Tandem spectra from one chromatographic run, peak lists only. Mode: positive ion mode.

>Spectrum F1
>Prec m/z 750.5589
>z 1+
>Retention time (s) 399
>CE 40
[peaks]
88.1129 999
END

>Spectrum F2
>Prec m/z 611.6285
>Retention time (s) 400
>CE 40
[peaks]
55.0556 121
57.0710 141
67.9476 123
281.2967 248
282.2753 802
283.2831 811
299.3044 138
300.3111 148
301.8083 246
309.3270 243
310.3079 901
311.3147 999
327.3395 213
328.3392 152
331.0263 121
566.5709 959
576.5061 131
605.7083 115
END

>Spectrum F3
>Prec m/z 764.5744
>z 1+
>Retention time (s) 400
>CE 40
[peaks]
60.0817 82
102.1284 999
END

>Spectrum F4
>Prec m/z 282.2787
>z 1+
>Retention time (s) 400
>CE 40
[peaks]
57.0706 53
71.0865 43
163.9405 38
282.2784 999
END

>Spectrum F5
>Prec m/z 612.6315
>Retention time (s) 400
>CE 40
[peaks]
52.9652 301
55.0557 344
57.0710 583
67.0551 448
69.0709 373
81.0711 456
95.0868 450
158.1180 311
253.7738 349
282.2801 384
284.2850 506
301.7766 776
310.3124 451
311.3147 594
313.2739 674
339.2903 421
567.5739 633
577.5178 999
END

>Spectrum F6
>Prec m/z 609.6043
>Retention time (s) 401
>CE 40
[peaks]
57.0710 270
73.9878 201
109.0606 205
131.1294 227
179.1744 225
217.7926 220
270.7491 252
282.2808 935
310.3111 999
472.4994 227
565.5674 917
END

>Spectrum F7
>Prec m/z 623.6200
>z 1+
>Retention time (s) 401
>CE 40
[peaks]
59.0613 999
END

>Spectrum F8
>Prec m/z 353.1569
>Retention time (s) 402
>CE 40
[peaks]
50.9816 40
58.5285 44
71.3743 48
108.5026 47
353.1580 999
END

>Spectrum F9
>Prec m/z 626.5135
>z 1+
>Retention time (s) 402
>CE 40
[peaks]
59.0618 999
88.1132 856
162.9791 333
203.1395 313
204.2568 268
247.0088 293
301.7928 739
436.7050 293
END

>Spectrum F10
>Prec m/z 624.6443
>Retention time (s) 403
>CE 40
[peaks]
59.0613 999
60.0647 55
88.1129 409
281.2954 56
282.2797 154
301.8062 35
309.3270 36
310.3111 139
565.5679 81
END

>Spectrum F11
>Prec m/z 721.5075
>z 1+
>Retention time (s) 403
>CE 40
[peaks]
59.0613 999
301.7789 22
END

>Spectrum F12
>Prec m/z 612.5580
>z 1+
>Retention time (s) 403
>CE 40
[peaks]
57.0709 692
69.0709 598
83.0865 402
95.0865 441
139.9256 367
142.8409 441
245.0908 332
301.8080 880
311.3143 376
313.2743 887
567.5690 612
577.5167 999
END

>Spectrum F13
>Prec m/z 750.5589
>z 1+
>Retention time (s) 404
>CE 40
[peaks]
88.1129 999
END

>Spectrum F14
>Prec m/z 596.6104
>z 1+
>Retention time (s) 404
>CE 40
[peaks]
59.0615 827
65.9230 263
88.1131 295
102.1286 583
282.2797 913
293.8094 269
301.7901 574
309.3263 383
310.3121 999
565.5670 353
END

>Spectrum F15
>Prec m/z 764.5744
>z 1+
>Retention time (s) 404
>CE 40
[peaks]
60.0817 85
102.1285 999
END

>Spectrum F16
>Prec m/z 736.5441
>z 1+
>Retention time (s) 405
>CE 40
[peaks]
57.0709 33
74.0973 999
88.1134 31
188.1873 25
301.7880 70
327.0778 36
439.2043 25
495.7516 24
END

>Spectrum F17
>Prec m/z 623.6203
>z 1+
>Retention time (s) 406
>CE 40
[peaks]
59.0614 999
215.2386 25
301.7609 23
301.7970 86
END

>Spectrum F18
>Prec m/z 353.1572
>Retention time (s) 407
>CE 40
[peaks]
62.8441 36
171.1497 43
301.7942 74
353.1581 999
END

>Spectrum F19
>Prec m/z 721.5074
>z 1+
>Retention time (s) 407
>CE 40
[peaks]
59.0613 999
301.7975 20
END

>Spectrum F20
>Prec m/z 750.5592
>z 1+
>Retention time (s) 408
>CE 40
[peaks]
88.1129 999
END

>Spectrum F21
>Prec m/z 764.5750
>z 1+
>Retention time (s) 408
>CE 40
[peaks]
60.0818 82
102.1285 999
END

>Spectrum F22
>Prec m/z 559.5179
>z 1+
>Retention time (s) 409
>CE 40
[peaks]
144.0784 80
215.7940 75
221.1322 81
301.7762 171
301.8116 147
443.0526 65
514.2565 89
559.5177 999
END

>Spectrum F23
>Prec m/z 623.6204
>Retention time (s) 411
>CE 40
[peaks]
59.0614 999
85.9932 40
103.0427 42
238.7987 35
301.7893 108
500.2241 40
END

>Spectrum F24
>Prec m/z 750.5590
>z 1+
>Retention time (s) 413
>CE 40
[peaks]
88.1129 999
102.1285 40
END

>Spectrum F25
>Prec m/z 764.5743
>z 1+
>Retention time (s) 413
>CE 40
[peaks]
60.0817 91
102.1284 999
END

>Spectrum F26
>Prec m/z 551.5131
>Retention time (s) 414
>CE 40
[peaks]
57.0709 566
106.9590 92
107.0499 999
108.0534 605
109.0555 144
149.0605 224
150.0634 294
151.0658 114
163.1120 133
164.1164 124
168.0737 92
169.0757 114
252.9841 111
301.7967 487
327.0806 534
383.1411 329
439.2023 237
495.2661 561
END

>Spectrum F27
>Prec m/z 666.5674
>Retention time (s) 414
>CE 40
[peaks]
57.0709 43
60.0817 84
88.1129 44
102.1284 999
165.0547 23
177.0919 35
195.1029 28
237.1125 43
282.2803 23
301.7979 25
END

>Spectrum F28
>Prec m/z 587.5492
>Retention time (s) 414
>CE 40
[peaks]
213.2351 54
257.8551 51
301.7774 153
587.5497 999
END

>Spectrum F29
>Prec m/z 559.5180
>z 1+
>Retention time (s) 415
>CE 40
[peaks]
68.4089 43
301.7968 242
306.7128 51
559.5199 999
END

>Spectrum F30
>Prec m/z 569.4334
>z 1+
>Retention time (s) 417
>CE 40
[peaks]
103.9233 189
225.7760 196
297.2473 152
301.7806 473
541.4606 227
569.4407 999
END

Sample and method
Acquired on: Thermo Q Exactive HF hybrid Orbitrap
Study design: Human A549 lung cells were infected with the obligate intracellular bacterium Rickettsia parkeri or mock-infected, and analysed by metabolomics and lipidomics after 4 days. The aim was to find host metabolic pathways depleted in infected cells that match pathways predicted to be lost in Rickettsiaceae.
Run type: blank
Study: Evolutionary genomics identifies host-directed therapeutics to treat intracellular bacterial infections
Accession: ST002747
